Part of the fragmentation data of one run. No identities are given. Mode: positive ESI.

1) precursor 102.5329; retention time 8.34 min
Peak m/z	I
56.9655	1.00
59.0611	0.03
70.0129	0.04
74.0970	0.04
79.0184	0.38
88.0235	0.20

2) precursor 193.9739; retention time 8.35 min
Peak m/z	I
58.0658	0.26
107.0493	0.19
135.0440	1.00
176.0703	0.05

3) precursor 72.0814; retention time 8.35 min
Peak m/z	I
53.0393	0.01
55.0186	0.03
55.0550	0.41
56.0501	0.01
57.0580	0.10
69.5365	0.09
72.0813	1.00

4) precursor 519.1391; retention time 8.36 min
Peak m/z	I
73.0473	0.30
91.0577	0.55
114.0735	0.18
149.0447	0.26
167.0551	0.49
225.0426	0.15
239.0949	0.09
266.9984	0.18
281.0500	0.15
283.0298	0.19
299.0610	1.00
344.9753	0.28
359.0283	0.09
415.0363	0.18

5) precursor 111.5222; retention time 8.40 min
Peak m/z	I
57.9356	0.02
70.0405	0.02
70.0655	0.04
71.0353	0.01
71.0385	0.02
78.9997	0.05
79.9973	0.01
82.9970	0.01
88.0046	1.00
89.0024	0.48
97.0098	0.49
98.0076	0.28
100.0140	0.06
106.0150	0.02

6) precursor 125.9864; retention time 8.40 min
Peak m/z	I
55.0550	0.03
56.9655	0.02
59.0612	0.04
68.0499	0.02
71.9525	0.02
80.0502	0.02
84.0448	0.03
84.0561	0.02
84.9602	1.00
85.0592	0.02
85.0765	0.06
102.9707	0.18
120.9810	0.03
125.9863	0.08

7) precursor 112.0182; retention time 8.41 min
Peak m/z	I
70.0656	0.05
71.0610	0.01
79.9972	0.05
88.0048	0.06
89.0024	1.00
95.0246	0.01
97.0099	0.04
98.0076	0.56
100.0118	0.05
101.0110	0.04
104.9514	0.01
107.0127	0.05
110.0164	0.01
112.0181	0.30

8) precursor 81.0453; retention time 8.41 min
Peak m/z	I
53.0394	0.11
54.0346	0.87
79.0548	0.39
81.0452	1.00

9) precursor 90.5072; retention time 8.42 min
Peak m/z	I
70.0657	0.08
72.0813	1.00
79.9848	0.02

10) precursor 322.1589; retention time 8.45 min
Peak m/z	I
211.1076	0.01
306.1273	0.02
307.1000	0.02
307.1336	0.13
322.1585	1.00

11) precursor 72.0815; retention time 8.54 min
Peak m/z	I
53.0394	0.02
55.0186	0.03
55.0549	0.45
56.0502	0.02
57.0580	0.12
70.1277	0.06
72.0813	1.00

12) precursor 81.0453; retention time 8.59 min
Peak m/z	I
54.0346	0.62
79.0547	0.12
81.0453	1.00

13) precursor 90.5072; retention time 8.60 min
Peak m/z	I
70.0657	0.04
72.0813	1.00
73.0846	0.02

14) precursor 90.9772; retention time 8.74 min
Peak m/z	I
58.0407	0.55
65.0394	0.90
73.0848	1.00

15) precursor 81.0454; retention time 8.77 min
Peak m/z	I
54.0346	1.00
79.0548	0.25
81.0453	1.00

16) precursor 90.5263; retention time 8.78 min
Peak m/z	I
70.0657	0.03
72.0813	1.00

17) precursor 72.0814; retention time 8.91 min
Peak m/z	I
53.0393	0.01
55.0185	0.02
55.0550	0.47
56.0502	0.01
57.0580	0.13
72.0813	1.00

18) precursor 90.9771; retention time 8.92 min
Peak m/z	I
54.9848	0.22
73.0848	1.00

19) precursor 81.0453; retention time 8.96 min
Peak m/z	I
54.0346	1.00
79.0548	0.05
81.0452	0.84

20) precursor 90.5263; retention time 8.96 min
Peak m/z	I
65.0391	0.03
70.0659	0.05
72.0813	1.00
78.9164	0.03

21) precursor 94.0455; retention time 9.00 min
Peak m/z	I
62.0244	0.14
67.0546	0.08
71.0297	1.00
80.0350	0.10
80.9024	0.06

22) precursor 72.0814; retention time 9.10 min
Peak m/z	I
53.0393	0.03
55.0186	0.03
55.0550	0.41
56.0502	0.03
57.0580	0.11
72.0813	1.00

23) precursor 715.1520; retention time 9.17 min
Peak m/z	I
82.9998	0.05
227.7708	0.06
376.2807	0.13
443.3580	0.14
489.3661	1.00
602.4482	0.37
715.1535	0.48

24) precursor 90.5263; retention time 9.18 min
Peak m/z	I
70.0657	0.03
72.0813	1.00
73.0847	0.04

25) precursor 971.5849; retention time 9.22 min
Peak m/z	I
203.1433	0.09
219.1742	0.37
301.1766	0.18
369.2023	0.34
413.2301	0.10
459.2375	0.08
677.3925	0.15
694.3689	0.11
703.4137	0.09
734.4306	0.13
897.5103	0.14
915.5201	0.11
938.5852	1.00
971.5838	0.94

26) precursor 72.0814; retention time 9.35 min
Peak m/z	I
53.0393	0.01
55.0186	0.02
55.0550	0.39
56.0502	0.02
57.0580	0.10
69.6167	0.04
70.0656	0.01
72.0813	1.00

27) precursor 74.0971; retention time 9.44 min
Peak m/z	I
56.0502	0.14
57.0343	0.01
57.0706	0.02
58.0658	0.01
59.0737	0.01
74.0970	1.00

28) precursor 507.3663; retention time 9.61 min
Peak m/z	I
94.1264	0.02
225.2558	0.02
234.2729	0.02
253.2767	0.02
355.1109	0.07
507.3652	1.00

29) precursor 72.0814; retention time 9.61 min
Peak m/z	I
53.0393	0.01
54.0346	0.02
55.0185	0.02
55.0550	0.36
56.0501	0.02
57.0580	0.11
72.0813	1.00

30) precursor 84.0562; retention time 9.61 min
Peak m/z	I
56.0502	0.58
57.0536	1.00
67.0298	0.02
67.0548	0.02
84.0563	0.48

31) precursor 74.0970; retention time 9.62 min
Peak m/z	I
56.0502	0.20
57.0342	0.02
57.0706	0.02
58.0659	0.01
59.0736	0.01
74.0970	1.00

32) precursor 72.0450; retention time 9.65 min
Peak m/z	I
53.0393	0.04
54.0346	0.04
55.0185	0.06
55.0549	1.00
56.0502	0.08
57.0580	0.35
70.0658	0.03
72.0449	0.57

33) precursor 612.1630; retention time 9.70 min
Peak m/z	I
73.0473	0.17
91.0578	0.43
114.0736	0.12
223.0632	0.41
225.0426	0.80
227.0222	0.17
266.9985	0.13
268.9784	0.10
281.0494	0.16
283.0300	0.22
285.0092	0.24
297.0821	0.26
299.0611	1.00
355.0692	0.59

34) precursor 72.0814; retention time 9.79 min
Peak m/z	I
53.0393	0.01
54.0345	0.01
55.0186	0.02
55.0549	0.27
56.0502	0.02
57.0580	0.10
70.0656	0.01
72.0813	1.00

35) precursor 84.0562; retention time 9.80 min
Peak m/z	I
56.0502	0.55
57.0535	1.00
67.0296	0.04
67.0547	0.03
69.0578	0.01
84.0562	0.71

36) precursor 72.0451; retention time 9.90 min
Peak m/z	I
53.0393	0.04
54.0346	0.05
55.0185	0.10
55.0550	1.00
56.0502	0.07
57.0580	0.33
70.0657	0.04
72.0449	0.56

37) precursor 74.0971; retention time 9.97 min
Peak m/z	I
56.0502	0.34
57.0343	0.03
57.0706	0.02
58.0658	0.01
59.0737	0.01
74.0970	1.00

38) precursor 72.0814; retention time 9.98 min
Peak m/z	I
53.0393	0.01
54.0345	0.01
55.0186	0.03
55.0550	0.30
56.0502	0.02
57.0580	0.10
70.0657	0.01
72.0813	1.00

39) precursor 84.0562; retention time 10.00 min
Peak m/z	I
56.0502	0.57
57.0535	1.00
67.0296	0.03
67.0548	0.04
84.0562	0.61

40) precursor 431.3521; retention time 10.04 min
Peak m/z	I
57.0705	0.25
69.8797	0.11
71.0861	0.15
85.1016	0.11
90.9770	0.09
95.0860	0.10
137.0597	0.15
151.0753	0.35
165.0545	0.14
165.0909	0.16
167.0700	1.00
193.0859	0.11
207.1012	0.13
431.3499	0.75

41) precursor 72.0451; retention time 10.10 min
Peak m/z	I
53.0394	0.05
54.0345	0.05
55.0186	0.13
55.0550	1.00
56.0502	0.07
57.0580	0.38
70.0657	0.04
72.0450	0.45

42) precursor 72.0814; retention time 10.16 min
Peak m/z	I
53.0393	0.01
54.0345	0.01
55.0186	0.03
55.0550	0.27
56.0502	0.02
57.0580	0.10
70.0656	0.01
72.0813	1.00

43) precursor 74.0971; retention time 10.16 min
Peak m/z	I
56.0502	0.42
57.0342	0.03
57.0705	0.02
58.0658	0.01
59.0736	0.01
74.0969	1.00

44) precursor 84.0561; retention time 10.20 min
Peak m/z	I
56.0502	0.62
57.0535	1.00
67.0296	0.05
67.0549	0.04
69.0580	0.02
84.0562	0.72

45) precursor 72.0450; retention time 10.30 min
Peak m/z	I
53.0393	0.04
54.0346	0.03
55.0186	0.12
55.0550	1.00
56.0502	0.08
57.0580	0.35
69.5409	0.04
70.0657	0.04
72.0450	0.40

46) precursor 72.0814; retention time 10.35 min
Peak m/z	I
53.0393	0.01
54.0345	0.01
55.0185	0.03
55.0549	0.27
56.0502	0.02
57.0580	0.11
70.0657	0.01
72.0813	1.00

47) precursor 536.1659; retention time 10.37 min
Peak m/z	I
73.0473	0.21
91.0578	0.36
114.0734	0.10
149.0447	0.19
167.0553	0.36
225.0423	0.11
239.0949	0.08
266.9987	0.11
281.0498	0.13
283.0296	0.17
299.0611	1.00
344.9755	0.16
359.0277	0.09
415.0359	0.16

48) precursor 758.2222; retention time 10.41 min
Peak m/z	I
73.0473	0.49
91.0578	0.78
114.0735	0.28
149.0447	0.27
167.0553	0.44
225.0430	0.29
239.0948	0.26
281.0509	0.16
283.0292	0.15
299.0612	1.00
344.9755	0.17
355.0682	0.17
359.0276	0.25
429.0885	0.25

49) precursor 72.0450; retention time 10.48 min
Peak m/z	I
53.0394	0.05
54.0346	0.05
55.0186	0.16
55.0550	1.00
56.0502	0.08
57.0580	0.39
69.4948	0.05
70.0657	0.05
72.0450	0.60

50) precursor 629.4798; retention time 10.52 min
Peak m/z	I
57.0706	0.33
147.1171	0.02
170.0365	0.11
174.0311	0.02
184.0523	0.05
226.0986	0.10
250.0623	0.58
282.1606	0.05
306.1248	0.59
362.1875	0.46
418.2499	0.86
474.3126	0.94
530.3759	0.57
586.4376	1.00

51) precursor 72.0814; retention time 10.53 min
Peak m/z	I
53.0393	0.01
54.0345	0.01
55.0186	0.05
55.0550	0.27
56.0502	0.02
57.0580	0.11
70.0657	0.01
72.0813	1.00

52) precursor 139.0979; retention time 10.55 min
Peak m/z	I
56.0503	0.18
57.0455	0.12
70.0657	0.10
72.0815	0.10
80.0502	0.10
96.0811	0.11
97.0764	0.33
98.0478	0.12
98.0719	0.11
111.0920	0.12
112.0874	0.13
122.0714	0.41
122.0967	0.09
139.0978	1.00

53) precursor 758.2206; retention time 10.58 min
Peak m/z	I
73.0473	0.46
91.0577	0.83
114.0735	0.29
149.0447	0.26
167.0553	0.42
225.0426	0.31
239.0945	0.23
281.0501	0.15
299.0610	1.00
344.9756	0.17
355.0693	0.19
359.0276	0.28
415.0361	0.17
429.0879	0.21

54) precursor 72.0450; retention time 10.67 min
Peak m/z	I
53.0393	0.04
54.0346	0.03
55.0186	0.15
55.0550	1.00
56.0502	0.07
57.0580	0.39
70.0657	0.04
72.0449	0.38

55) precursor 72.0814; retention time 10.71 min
Peak m/z	I
53.0393	0.01
54.0345	0.01
55.0186	0.05
55.0549	0.29
56.0501	0.02
57.0580	0.10
70.0657	0.01
72.0813	1.00

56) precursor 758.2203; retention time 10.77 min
Peak m/z	I
73.0473	0.40
91.0577	0.86
114.0734	0.25
149.0445	0.26
167.0553	0.42
225.0426	0.29
239.0945	0.22
281.0498	0.17
283.0305	0.16
299.0611	1.00
344.9754	0.17
355.0685	0.17
359.0271	0.28
429.0873	0.25

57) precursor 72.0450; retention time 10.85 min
Peak m/z	I
53.0394	0.04
54.0345	0.03
55.0186	0.18
55.0550	1.00
56.0501	0.08
57.0580	0.39
70.0658	0.04
72.0450	0.45

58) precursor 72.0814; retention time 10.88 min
Peak m/z	I
53.0392	0.01
54.0345	0.01
55.0186	0.05
55.0549	0.29
56.0502	0.02
57.0580	0.11
70.0658	0.01
72.0813	1.00

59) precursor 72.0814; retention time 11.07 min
Peak m/z	I
53.0393	0.01
54.0346	0.01
55.0185	0.07
55.0549	0.30
56.0502	0.02
57.0580	0.11
70.0657	0.01
72.0813	1.00

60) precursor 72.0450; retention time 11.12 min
Peak m/z	I
53.0393	0.03
54.0346	0.04
55.0186	0.23
55.0550	1.00
56.0502	0.06
57.0580	0.34
70.0656	0.05
72.0449	0.48

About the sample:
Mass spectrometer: Q Exactive Plus
Preparation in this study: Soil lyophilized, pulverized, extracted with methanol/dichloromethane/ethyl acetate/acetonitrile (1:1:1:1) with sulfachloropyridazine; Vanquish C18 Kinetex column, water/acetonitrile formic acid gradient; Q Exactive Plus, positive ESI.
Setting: city
Extract: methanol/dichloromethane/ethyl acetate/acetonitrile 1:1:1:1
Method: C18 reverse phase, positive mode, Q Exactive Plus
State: NJ
Material: backyard soil
Data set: Universtiy of Oklahoma USA soils 2019
Accession: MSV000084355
